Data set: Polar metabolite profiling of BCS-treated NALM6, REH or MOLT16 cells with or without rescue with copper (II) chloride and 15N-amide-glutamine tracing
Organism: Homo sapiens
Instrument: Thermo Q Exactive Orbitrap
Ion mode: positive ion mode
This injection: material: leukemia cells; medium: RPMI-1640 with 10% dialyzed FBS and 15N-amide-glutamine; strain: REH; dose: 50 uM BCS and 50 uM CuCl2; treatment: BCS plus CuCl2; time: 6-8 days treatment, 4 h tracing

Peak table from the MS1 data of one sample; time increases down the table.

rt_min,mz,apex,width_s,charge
4.50,384.293,9.1e4,27,-
4.53,245.095,2.1e5,39,-
4.53,90.547,2.1e5,20,-
4.53,362.156,1.3e5,23,-
4.53,175.090,1.1e5,14,-
4.53,147.092,1.1e5,22,-
4.53,445.175,9.5e4,12,-
4.53,358.123,8.4e4,25,-
4.53,287.094,7.8e4,16,-
4.55,278.086,7.4e5,22,-
4.55,244.081,2.7e5,81,-
4.55,347.107,2.0e5,23,-
4.55,272.076,1.8e5,46,-
4.55,664.455,1.4e5,9,-
4.55,281.098,1.3e5,22,-
4.55,334.112,1.2e5,36,-
4.55,108.044,1.1e5,23,-
4.55,174.096,1.1e5,16,-
4.55,329.004,9.7e4,25,-
4.58,378.074,1.0e5,26,-
4.58,208.170,8.6e4,16,-
4.60,362.079,2.5e5,23,-
4.60,271.044,1.2e5,10,-
4.60,237.196,1.1e5,13,-
4.60,163.112,1.1e5,23,-
4.62,445.951,4.3e5,10,-
4.62,435.938,1.7e5,68,-
4.62,209.154,1.4e5,27,-
4.62,350.155,9.8e4,25,-
4.62,506.256,9.3e4,10,-
4.62,143.078,8.9e4,9,-
4.62,336.022,8.3e4,12,-
4.65,230.113,5.8e5,25,-
4.65,198.076,1.3e5,58,-
4.65,274.091,1.0e5,16,-
4.65,148.087,9.5e4,14,-
4.65,360.111,7.7e4,13,-
4.67,158.045,7.0e5,16,-
4.67,294.115,1.2e5,29,-
4.67,774.629,1.1e5,25,-
